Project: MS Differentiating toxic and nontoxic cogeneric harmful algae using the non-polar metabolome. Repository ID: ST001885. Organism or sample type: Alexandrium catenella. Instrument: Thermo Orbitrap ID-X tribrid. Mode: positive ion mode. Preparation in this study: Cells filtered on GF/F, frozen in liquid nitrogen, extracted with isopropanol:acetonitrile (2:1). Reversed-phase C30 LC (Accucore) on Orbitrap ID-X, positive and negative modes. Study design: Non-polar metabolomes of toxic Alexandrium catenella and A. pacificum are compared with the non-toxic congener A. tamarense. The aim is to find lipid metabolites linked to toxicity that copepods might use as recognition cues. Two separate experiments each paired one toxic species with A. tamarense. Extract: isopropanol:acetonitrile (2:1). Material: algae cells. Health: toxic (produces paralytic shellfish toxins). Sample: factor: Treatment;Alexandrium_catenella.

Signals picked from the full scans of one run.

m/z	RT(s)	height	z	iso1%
702.552	186	1.6e8	1	43
786.588	187	8.8e8	1	51
814.546	187	1.8e8	1	51
746.557	187	2.8e7	1	45
819.502	187	2.8e7	1	53
622.525	188	5.0e6	1	36
822.588	189	1.2e7	1	52
832.524	190	8.8e6	1	51
722.557	190	1.1e7	1	45
686.557	190	5.2e6	1	41
622.447	191	1.6e8	1	44
782.509	191	1.8e7	1	40
627.402	191	1.7e7	1	43
650.478	191	1.3e7	1	41
790.547	192	1.2e7	1	50
894.585	193	9.6e6	1	52
872.604	195	1.2e9	1	59
1744.200	195	1.0e7	1	148
620.492	195	1.0e7	1	31
578.499	195	6.4e6	1	35
904.599	195	5.6e6	1	67
1644.168	196	1.1e7	1	103
600.483	197	6.2e6	1	35
772.573	198	2.1e9	1	52
1544.137	198	5.6e7	1	95
746.557	198	7.3e6	1	53
368.389	198	5.9e6	1	31
670.468	198	5.5e6	1	44
672.541	199	1.1e7	1	42
624.462	200	2.3e7	1	37
878.569	200	1.6e7	1	54
794.554	200	1.1e7	1	52
806.541	203	1.1e7	1	53
744.599	204	4.8e7	1	46
534.473	204	1.4e7	1	34
788.604	204	7.7e6	1	54
397.415	204	1.5e8	1	27
793.823	204	5.9e7	1	56
484.520	204	5.3e7	1	33
498.536	204	3.5e7	1	31
419.397	204	5.5e6	1	29
815.805	204	5.5e6	1	51
770.614	207	5.1e6	1	49
799.619	208	7.0e6	1	47
774.588	208	1.9e7	1	56
798.588	208	5.8e6	1	54
866.578	208	5.1e6	1	53
784.524	210	1.0e8	1	44
650.478	210	3.2e7	1	48
922.677	210	8.7e6	1	63
884.555	211	3.3e7	1	50
766.547	211	6.8e6	1	45
602.499	212	6.5e7	1	39
830.614	212	4.1e7	1	53
786.588	212	2.4e7	1	54
807.574	214	5.4e6	1	53
810.541	214	4.6e6	1	50
1094.683	214	1.7e7	1	50
920.661	214	7.3e6	1	51
814.619	215	1.0e9	1	53
730.583	215	1.6e8	1	45
490.447	215	5.3e6	1	27
900.560	217	1.1e7	1	54
774.588	217	2.4e7	1	51
840.635	218	7.7e6	1	69
752.567	218	3.7e7	1	49
774.549	218	7.1e6	1	47
531.408	218	6.1e6	1	31
742.547	218	5.2e6	1	45
756.598	219	1.6e7	1	51
714.588	219	8.3e6	1	45
652.494	220	1.3e7	1	47
750.588	221	1.1e7	1	46
676.494	223	6.5e7	1	47
681.449	223	1.4e7	1	49
704.525	223	1.0e7	1	53
816.635	226	6.3e6	1	51
653.510	227	5.6e6	1	41
932.630	228	1.6e7	1	55
628.494	228	4.6e6	1	45
800.604	230	2.2e9	1	54
1600.200	230	5.7e7	1	105
396.420	232	5.0e6	1	23
700.572	233	1.6e7	1	48
826.619	234	3.2e7	1	50
822.585	234	1.1e7	1	52
698.499	234	5.4e6	1	47
678.509	234	2.4e7	1	42
762.528	235	1.1e7	1	37
772.630	236	5.3e6	1	48
834.573	238	1.9e7	1	51
982.646	238	4.6e6	1	64
425.447	240	8.7e7	1	30
512.551	240	3.4e7	1	34
849.886	240	2.7e7	1	60
526.567	240	2.3e7	1	34
794.578	240	5.3e6	1	53
802.619	242	1.5e7	1	56
823.604	243	5.7e6	1	50
812.555	246	1.6e7	1	46
704.525	247	3.9e7	1	51
732.556	247	5.1e6	1	50
709.480	248	7.1e6	1	49
795.573	250	1.5e7	1	50
842.650	252	4.4e7	1	58
758.614	252	1.2e7	1	49
826.619	252	6.3e6	1	54
766.583	253	5.2e6	1	43
742.619	255	7.5e6	1	52
680.525	256	2.3e7	1	49
685.480	256	7.1e6	1	50
604.494	256	6.4e6	1	44
770.578	256	6.0e6	1	44
708.556	257	4.6e6	1	48
758.572	264	2.1e7	1	50
730.541	264	1.6e8	1	53
735.495	264	2.1e7	1	55
580.494	265	1.3e7	1	41
590.514	268	3.0e7	1	41
766.559	268	1.1e7	1	45
572.504	268	9.2e6	1	41
820.594	268	6.2e6	1	54
585.449	268	5.2e6	1	38
792.575	269	2.6e7	1	45
846.609	270	4.7e6	1	54
609.449	271	4.6e6	1	40
635.464	271	3.6e7	1	46
1247.940	271	4.9e6	-	-
568.494	271	4.5e6	1	32
828.634	272	1.8e8	1	56
604.494	272	1.5e7	1	39
630.509	272	1.7e8	1	44
613.483	272	5.7e6	1	42
728.604	273	2.2e7	1	47
658.540	273	7.3e6	-	-
424.451	275	8.0e6	1	31
746.578	276	2.2e7	1	48
751.533	276	7.2e6	1	45
1129.685	277	5.0e6	1	69
732.556	281	5.5e6	1	56
604.530	282	3.1e7	1	41
586.519	282	1.2e7	1	42
626.512	282	8.7e6	1	46
453.478	286	5.1e7	1	33
540.583	286	2.7e7	1	36
905.949	286	4.9e6	1	70
554.598	287	1.8e7	1	38
682.541	287	7.9e6	1	43
920.697	288	1.1e8	1	63
1115.924	289	5.3e6	1	79
708.512	290	4.4e7	1	49
778.590	291	1.2e7	1	52
1430.031	291	4.5e6	-	-
750.559	291	1.3e8	1	52
764.574	291	1.3e8	1	57
680.480	291	1.1e8	1	46
663.454	291	6.5e7	1	45
632.525	291	1.0e7	1	44
1342.927	292	3.2e7	1	91
1370.958	292	2.1e7	1	93
1347.882	292	5.7e6	1	99
1413.005	292	4.2e7	1	99
1427.021	292	2.5e7	1	105
685.436	294	8.5e6	-	-
632.525	305	4.8e6	1	45
684.203	309	6.8e6	1	50
922.713	311	1.7e7	1	64
928.663	315	7.1e6	1	65
906.682	315	3.7e8	1	63
613.480	316	1.1e7	1	42
608.525	317	4.4e7	1	44
909.537	319	5.9e7	1	74
891.527	319	1.0e7	1	78
996.642	319	7.9e6	1	79
931.519	319	5.1e6	1	75
634.541	319	6.2e6	1	41
922.713	322	4.9e6	1	60
686.572	323	7.6e6	1	46
663.496	324	1.9e7	1	49
658.541	325	1.6e8	1	45
925.532	325	6.1e7	1	72
774.609	327	1.4e7	1	45
667.530	328	5.2e6	1	41
684.557	328	2.3e8	1	48
712.588	329	1.1e7	1	51
689.511	329	2.2e7	1	50
810.603	330	9.6e6	1	59
610.483	331	1.1e7	1	39
593.457	331	6.7e6	1	42
584.525	340	1.6e7	1	41
908.697	340	4.8e7	1	62
589.480	340	1.5e7	1	36
1155.971	340	1.1e7	1	79
481.509	341	2.4e7	1	33
568.614	342	9.5e6	1	38
710.572	342	8.8e6	1	49
582.630	343	6.2e6	1	41
1026.653	345	9.8e6	1	77
939.548	346	9.0e7	1	75
907.522	346	7.8e6	1	74
